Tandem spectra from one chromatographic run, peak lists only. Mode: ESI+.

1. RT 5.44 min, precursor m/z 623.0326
<mass>125.991 269.935 287.948 289.943 290.929 291.938 311.946 329.957 331.955 333.951 351.960 353.959 373.962 393.972 395.967 413.977 415.972 455.988 457.986 475.994 477.990 478.990 540.006 541.010 558.017 623.032</mass>
<abundance>4 4 3 7 4 4 3 5 11 4 10 4 4 22 4 14 15 20 6 23 39 5 100 11 31 93</abundance>

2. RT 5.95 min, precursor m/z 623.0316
<mass>287.947 289.943 290.925 329.958 331.952 333.948 351.959 352.950 373.964 393.969 395.967 413.977 415.972 455.985 457.982 475.995 477.989 478.991 540.005 541.008 558.017 559.019 623.031</mass>
<abundance>4 5 4 5 11 4 7 4 4 22 4 11 13 16 8 19 35 5 97 12 32 5 100</abundance>

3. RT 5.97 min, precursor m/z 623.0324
<mass>245.938 269.937 287.950 289.943 311.949 331.954 351.959 352.942 353.954 373.964 393.970 395.967 413.977 415.973 455.989 457.984 475.995 477.989 478.990 540.006 541.010 558.018 559.018 623.032</mass>
<abundance>4 5 4 5 4 11 8 4 4 4 20 4 13 14 18 5 22 35 5 100 11 35 5 94</abundance>

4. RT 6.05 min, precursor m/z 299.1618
<mass>118.073 158.192 177.046 186.222 200.035 236.055</mass>
<abundance>25 100 25 50 27 25</abundance>

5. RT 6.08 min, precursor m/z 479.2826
<mass>95.090 109.104 131.085 133.101 137.134 148.093 149.097 149.132 161.097 161.136 163.114 163.146 171.120 173.100 175.113 175.146 187.114 189.162 203.180 245.226 255.181 271.202 297.192 298.225 381.315 382.320 383.319 399.328</mass>
<abundance>6 4 9 12 6 4 8 5 8 15 15 10 6 4 9 6 4 11 6 24 4 6 4 4 100 36 13 7</abundance>

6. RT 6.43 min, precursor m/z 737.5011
<mass>177.112 184.072 202.101 437.189 737.500</mass>
<abundance>2 3 2 2 100</abundance>

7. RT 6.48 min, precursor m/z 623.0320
<mass>125.991 239.014 269.939 287.950 289.943 290.931 331.955 351.960 353.954 373.966 393.971 395.969 413.977 415.973 455.988 457.984 475.995 477.990 478.989 540.006 541.005 558.016 559.018 623.032</mass>
<abundance>4 6 4 4 5 5 12 11 4 4 23 4 16 13 20 6 22 39 4 99 13 34 4 100</abundance>

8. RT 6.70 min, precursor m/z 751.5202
<mass>129.048 133.026 184.073 265.165 302.976 319.012 690.969 729.913 751.517</mass>
<abundance>1 1 3 1 1 1 1 2 100</abundance>

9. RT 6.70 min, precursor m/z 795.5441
<mass>133.087 133.965 184.072 185.073 413.988 481.183 544.267 622.062 710.933 711.932 731.932 795.543</mass>
<abundance>3 2 6 3 2 2 2 3 2 3 3 100</abundance>

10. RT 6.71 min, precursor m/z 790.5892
<mass>133.085 175.096 177.113 184.073 185.072 207.120 221.136 233.068 265.164 366.154 591.354 663.468 666.471 689.922 711.943 729.942 790.593</mass>
<abundance>27 8 16 100 6 6 14 5 8 5 9 5 5 5 5 9 7</abundance>

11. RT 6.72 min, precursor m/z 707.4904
<mass>184.073 185.075 186.080 644.027 707.491</mass>
<abundance>17 2 1 1 100</abundance>

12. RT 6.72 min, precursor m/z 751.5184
<mass>134.090 225.162 283.261 303.215 359.186 751.517</mass>
<abundance>1 1 1 1 1 100</abundance>

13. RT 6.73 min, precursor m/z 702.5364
<mass>133.086 175.092 177.113 184.073 185.076 186.079 221.137 503.304 644.014</mass>
<abundance>13 2 10 100 9 3 3 6 4</abundance>

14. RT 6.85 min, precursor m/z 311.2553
<mass>229.893 271.177 303.182 305.185 309.324 311.256</mass>
<abundance>4 6 7 5 11 100</abundance>

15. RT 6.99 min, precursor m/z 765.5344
<mass>129.053 184.073 185.073 765.534</mass>
<abundance>2 14 2 100</abundance>

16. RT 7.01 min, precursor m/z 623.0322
<mass>269.938 287.946 289.943 290.929 291.938 309.952 311.950 329.959 331.953 349.965 351.960 352.946 353.954 391.976 393.970 395.966 413.977 415.972 455.988 457.986 475.993 477.990 478.984 540.006 541.008 558.018 559.021 623.031</mass>
<abundance>3 4 8 3 4 3 4 5 13 3 8 3 5 3 21 4 14 13 20 6 25 39 3 100 9 32 5 87</abundance>

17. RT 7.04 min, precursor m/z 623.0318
<mass>269.938 287.947 289.943 311.949 329.959 331.957 349.965 351.960 353.956 373.964 393.970 395.968 413.977 415.973 455.987 457.987 475.994 477.989 478.992 540.007 541.010 558.017 559.017 623.032</mass>
<abundance>4 5 7 4 4 11 4 9 5 4 24 5 13 12 19 6 21 37 5 100 12 33 4 86</abundance>

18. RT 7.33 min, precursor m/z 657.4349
<mass>107.054 149.062 160.094 161.081 163.112 164.116 184.077 219.178 264.273 267.123 268.126 269.136 307.226 323.184 324.184 415.178 416.176 433.190 471.234 489.244 527.303 528.303 553.360 583.377</mass>
<abundance>3 12 3 4 24 3 6 9 3 100 13 3 3 78 9 23 8 10 13 6 10 7 3 3</abundance>

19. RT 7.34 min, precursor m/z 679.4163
<mass>184.072 268.126 323.258 392.807 423.152 677.490 679.417</mass>
<abundance>11 4 4 3 3 6 100</abundance>

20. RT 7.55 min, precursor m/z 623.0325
<mass>269.937 274.934 287.947 289.941 290.927 291.940 311.947 329.956 331.953 333.950 351.960 352.944 353.957 373.965 393.970 395.967 413.974 415.971 455.987 457.984 475.995 477.991 478.991 540.006 541.009 558.016 559.020 623.032</mass>
<abundance>6 4 5 6 4 5 5 4 12 5 8 4 5 4 22 6 14 18 22 6 20 44 5 99 10 34 5 100</abundance>

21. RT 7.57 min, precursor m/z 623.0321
<mass>204.974 247.932 287.950 289.942 291.940 329.958 331.953 333.951 351.960 352.949 353.955 373.967 393.971 395.969 413.977 415.972 416.959 455.988 457.985 475.993 477.990 478.987 540.007 541.008 558.017 559.019 623.032</mass>
<abundance>4 4 6 7 5 4 14 4 10 4 5 5 23 5 14 15 4 21 7 24 41 4 100 12 38 4 100</abundance>

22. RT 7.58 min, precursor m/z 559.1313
<mass>133.106 168.059 181.984 223.071 224.063 225.062 226.057 227.038 256.264 269.982 285.008 286.013 286.997 287.016 300.062 301.064 329.114 357.065 358.073 375.071 479.365 559.131</mass>
<abundance>5 4 5 5 5 19 9 13 4 5 5 9 5 6 11 7 5 17 7 5 5 100</abundance>

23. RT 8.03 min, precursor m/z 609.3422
<mass>105.068 119.088 139.154 165.091 166.097 184.077 204.077 266.147 283.260 337.141 431.391 549.366 607.400 609.340</mass>
<abundance>3 4 4 69 10 6 3 4 6 3 7 3 4 100</abundance>

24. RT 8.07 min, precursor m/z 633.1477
<mass>102.070 223.061 224.068 225.051 226.055 227.041 285.013 286.004 299.060 300.060 301.065 302.060 304.024 355.062 356.073 357.066 358.069 359.023 359.059 360.024 360.071 361.026 362.016 371.101 372.106 373.102 631.475 633.148</mass>
<abundance>3 6 6 8 5 4 8 3 16 8 6 4 3 6 6 25 7 6 3 3 4 7 5 5 3 3 3 100</abundance>

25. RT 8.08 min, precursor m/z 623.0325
<mass>125.992 269.939 287.946 289.943 291.940 329.957 331.952 349.960 351.960 352.946 353.957 371.965 373.966 393.971 395.965 413.976 415.973 455.987 457.982 475.994 477.990 478.986 494.006 540.006 541.011 558.017 602.021 623.032</mass>
<abundance>4 4 5 6 5 4 10 4 11 4 4 4 3 22 5 16 13 21 7 24 31 6 3 100 12 35 3 89</abundance>

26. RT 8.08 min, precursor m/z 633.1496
<mass>190.007 213.051 224.060 225.060 226.048 227.042 228.041 228.154 229.005 245.235 248.125 266.146 285.015 299.059 300.063 301.058 303.064 305.021 355.065 356.064 357.065 358.066 362.026 367.157 373.104 431.075 631.401 633.149</mass>
<abundance>6 6 9 13 9 6 5 5 7 5 13 5 5 8 6 19 7 6 10 10 15 7 15 6 5 7 7 100</abundance>

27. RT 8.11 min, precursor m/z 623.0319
<mass>269.935 287.948 289.943 291.936 329.958 331.953 333.948 349.964 351.962 353.955 393.971 395.968 413.978 415.971 455.988 457.984 475.993 477.988 540.006 541.009 558.017 559.022 623.032</mass>
<abundance>4 4 8 4 4 13 4 4 8 4 25 4 12 15 17 6 22 34 97 13 31 5 100</abundance>

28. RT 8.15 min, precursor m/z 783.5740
<mass>98.986 124.084 184.075 185.077 189.020 301.138 391.282 393.295 394.303 395.307 396.314 413.267 414.270 415.271 598.569 599.496</mass>
<abundance>3 3 100 4 3 9 10 62 11 4 3 59 11 3 4 6</abundance>

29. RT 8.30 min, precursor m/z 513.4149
<mass>148.059 227.142 256.262 283.264 284.276 315.262 511.257 511.298 513.414</mass>
<abundance>4 4 16 16 3 4 3 5 100</abundance>

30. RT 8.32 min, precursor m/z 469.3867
<mass>171.011 212.236 283.260 469.386</mass>
<abundance>6 5 6 100</abundance>

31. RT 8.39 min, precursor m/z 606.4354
<mass>132.090 173.135 175.107 177.122 181.086 189.124 190.107 191.190 207.106 217.135 230.155 245.125 262.140 276.159 277.159 304.148 322.164 323.172 388.280 416.281 434.291 435.304 455.295 546.411 547.421</mass>
<abundance>6 6 10 10 6 5 6 8 10 6 6 8 8 16 8 21 100 19 6 8 18 9 5 10 7</abundance>

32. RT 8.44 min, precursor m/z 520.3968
<mass>119.090 145.101 148.009 149.095 151.147 161.132 163.110 173.095 190.121 191.107 208.133 209.113 218.115 219.107 221.079 232.129 250.143 251.146 252.146 252.272 278.137 296.146 365.822 408.273 409.273 486.259 517.372 520.404</mass>
<abundance>5 4 4 13 4 4 5 5 22 26 7 9 6 4 4 16 100 12 4 5 12 23 4 18 4 5 5 21</abundance>

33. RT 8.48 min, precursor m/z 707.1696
<mass>127.112 184.073 185.077 186.073 223.066 224.063 225.044 226.042 227.041 268.995 282.043 285.012 286.011 299.064 300.072 305.013 343.022 355.072 356.070 357.069 358.075 359.024 360.025 361.028 363.013 430.101 431.095 707.169</mass>
<abundance>3 100 5 4 4 4 8 4 3 5 6 7 5 11 5 5 5 11 12 11 4 6 5 8 5 4 3 78</abundance>

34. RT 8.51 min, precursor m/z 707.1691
<mass>124.997 167.055 184.073 185.069 223.064 224.064 225.050 226.076 227.043 281.055 286.013 287.006 299.060 300.064 301.057 302.054 355.067 356.070 357.068 358.067 359.030 360.034 361.030 362.026 373.090 374.081 579.987 707.173</mass>
<abundance>4 8 100 7 12 8 10 4 5 5 10 6 16 4 11 6 14 13 16 5 6 7 16 5 7 5 4 93</abundance>

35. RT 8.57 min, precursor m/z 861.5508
<mass>149.060 163.112 205.121 219.175 267.122 323.185 415.175 416.177 417.184 471.238 472.240 473.242 527.301 528.304 529.311 563.226 564.231 581.237 582.243 583.363 584.372 619.288 620.292 637.305 675.352 676.355 731.415 732.417</mass>
<abundance>7 10 4 4 4 3 100 24 4 78 20 5 74 22 3 18 6 13 4 6 3 13 5 4 11 4 8 5</abundance>

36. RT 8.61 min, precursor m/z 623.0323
<mass>269.936 287.950 289.943 290.929 291.939 329.957 331.954 333.949 351.961 353.956 373.964 393.970 395.965 413.978 415.972 455.986 457.984 475.995 477.989 478.988 540.006 541.010 558.018 623.032</mass>
<abundance>4 4 7 4 5 5 10 4 7 4 4 23 3 16 13 22 6 22 37 4 100 11 35 98</abundance>

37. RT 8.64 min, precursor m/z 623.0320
<mass>269.937 287.948 289.944 290.928 291.941 309.949 329.956 331.955 351.960 353.957 373.964 393.970 395.967 413.977 415.972 455.986 457.985 475.994 477.990 478.984 540.007 541.008 558.016 559.019 623.032</mass>
<abundance>4 5 8 4 4 4 4 13 8 4 4 21 5 15 14 18 6 24 37 4 100 12 31 4 91</abundance>

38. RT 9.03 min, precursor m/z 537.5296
<mass>109.102 209.117 213.123 256.258 264.269 281.294 282.278 283.285 299.307 309.101</mass>
<abundance>4 3 3 5 4 11 100 9 12 8</abundance>

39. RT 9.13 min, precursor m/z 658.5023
<mass>133.102 157.000 244.155 302.103 322.138 416.244 432.233 434.255 544.363 545.362 546.373 547.383 557.255 656.487 658.499</mass>
<abundance>4 4 3 5 4 7 10 13 8 4 28 9 4 15 100</abundance>

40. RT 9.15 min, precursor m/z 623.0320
<mass>269.937 287.949 289.943 290.927 329.957 331.954 351.960 353.955 373.967 391.974 393.971 395.965 413.977 415.972 455.988 457.981 475.994 477.990 478.988 540.006 541.010 558.016 623.032</mass>
<abundance>4 4 6 4 4 11 8 4 5 4 23 4 14 16 18 5 23 39 5 99 12 35 100</abundance>

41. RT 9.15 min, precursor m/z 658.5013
<mass>111.082 117.089 227.184 279.167 299.259 322.124 337.198 414.231 434.242 546.376 547.374 548.372 618.954 655.531 656.380 658.504</mass>
<abundance>3 3 2 3 3 3 2 2 9 35 11 6 2 3 3 100</abundance>

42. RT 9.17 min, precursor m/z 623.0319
<mass>287.946 289.942 290.928 329.959 331.954 351.961 353.958 393.970 395.968 413.977 415.973 455.987 457.983 475.995 477.990 540.006 541.007 558.017 559.018 623.032</mass>
<abundance>4 5 4 4 10 7 4 21 4 12 15 19 5 24 38 100 11 32 5 100</abundance>

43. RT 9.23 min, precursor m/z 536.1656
<mass>147.064 149.045 167.055 168.053 169.054 223.063 225.044 226.043 239.094 240.097 281.051 281.294 282.279 283.030 283.284 299.061 299.307 300.062 301.060 302.062 326.965 341.015 344.976 345.975 359.029 415.036 416.036 417.037</mass>
<abundance>5 9 41 5 3 8 7 3 8 3 10 4 25 4 3 100 3 22 15 3 3 3 20 4 10 11 5 6</abundance>

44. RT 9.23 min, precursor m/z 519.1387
<mass>147.066 148.006 149.044 167.055 168.060 169.055 207.037 208.034 223.065 225.046 239.093 268.000 281.051 283.028 284.029 285.027 299.061 300.064 301.064 302.060 326.970 344.975 345.975 346.972 359.019 360.027 415.038 486.275</mass>
<abundance>4 3 10 42 6 3 3 3 4 10 20 3 14 7 4 4 100 30 18 3 8 26 4 5 7 5 5 4</abundance>

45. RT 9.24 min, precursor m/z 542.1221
<mass>105.073 167.056 168.061 169.054 225.045 227.046 241.092 282.280 283.285 285.028 286.041 300.062 301.058 302.057 304.052 311.288 345.984 347.981 361.031 418.032 473.446 539.469 542.122</mass>
<abundance>2 4 4 2 2 2 5 3 3 2 2 6 6 4 2 3 3 2 3 2 2 4 100</abundance>

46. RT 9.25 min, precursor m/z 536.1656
<mass>149.044 167.055 168.056 169.051 223.065 225.045 239.098 252.266 253.047 264.263 281.052 281.296 282.279 283.037 283.281 299.062 299.308 300.062 301.059 327.959 341.022 344.977 345.984 346.975 355.070 359.030 360.042 415.035</mass>
<abundance>12 46 8 3 6 8 12 3 3 9 10 11 66 4 12 100 7 22 12 6 3 11 6 6 4 12 5 9</abundance>

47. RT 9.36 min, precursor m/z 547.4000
<mass>136.014 149.070 184.210 193.012 194.018 211.025 305.138 306.138 323.146 494.014 545.401</mass>
<abundance>3 2 2 100 14 10 58 15 11 6 4</abundance>

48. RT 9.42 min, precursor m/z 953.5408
<mass>107.049 149.060 163.113 205.121 206.129 267.126 415.175 416.179 457.194 471.237 527.296 563.227 564.231 565.235 619.292 620.294 621.288 675.351 676.358 677.354 711.277 729.288 730.298 731.415 732.419 733.422 767.341 823.398</mass>
<abundance>8 7 20 12 3 4 22 7 3 7 8 100 33 11 64 26 7 43 24 6 6 4 3 35 20 6 4 3</abundance>

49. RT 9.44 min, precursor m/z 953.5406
<mass>107.049 149.060 163.112 164.115 205.122 415.175 416.178 457.188 471.243 472.246 513.247 527.300 563.228 564.229 565.243 619.287 620.291 621.303 675.352 676.352 677.358 711.277 729.288 731.414 732.415 733.416 767.343 768.345</mass>
<abundance>8 11 21 3 16 15 4 3 6 3 4 5 100 33 6 63 21 7 43 20 6 5 5 36 15 5 5 3</abundance>

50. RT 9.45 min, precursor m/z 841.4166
<mass>107.050 107.085 121.067 149.059 159.080 163.110 164.116 171.082 198.120 205.122 213.085 219.173 249.109 264.280 415.175 472.260 513.244 563.229 564.227 565.244 619.289 620.295 621.294 675.359 676.359 682.634 711.268 767.363</mass>
<abundance>34 3 4 8 3 21 4 3 3 9 3 16 3 2 13 3 5 100 31 4 49 21 8 7 4 4 4 4</abundance>

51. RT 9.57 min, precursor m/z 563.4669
<mass>107.048 123.082 149.059 153.056 181.049 181.126 191.102 207.103 208.109 209.119 210.119 219.096 225.110 235.097 237.112 238.120 281.293 282.280 283.287 291.152 293.174 299.307 309.325 310.310 311.312 327.338 513.019 561.424</mass>
<abundance>5 5 7 7 5 6 9 11 4 100 11 7 8 4 48 5 14 62 7 5 5 10 7 51 16 7 5 7</abundance>

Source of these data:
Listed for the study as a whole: Alouatta sara, Amazona leucocephala, apteryx mantelli, Arapaima gigas
Mass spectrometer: maXis
Extract: methanol, 6x diluted
Method: Kinetex Polar C18, qTOF maXis, positive mode
Project: FB-IIN-GNPS Bile acids animal extracts 88 pos
Tags: bile acids, animal extract
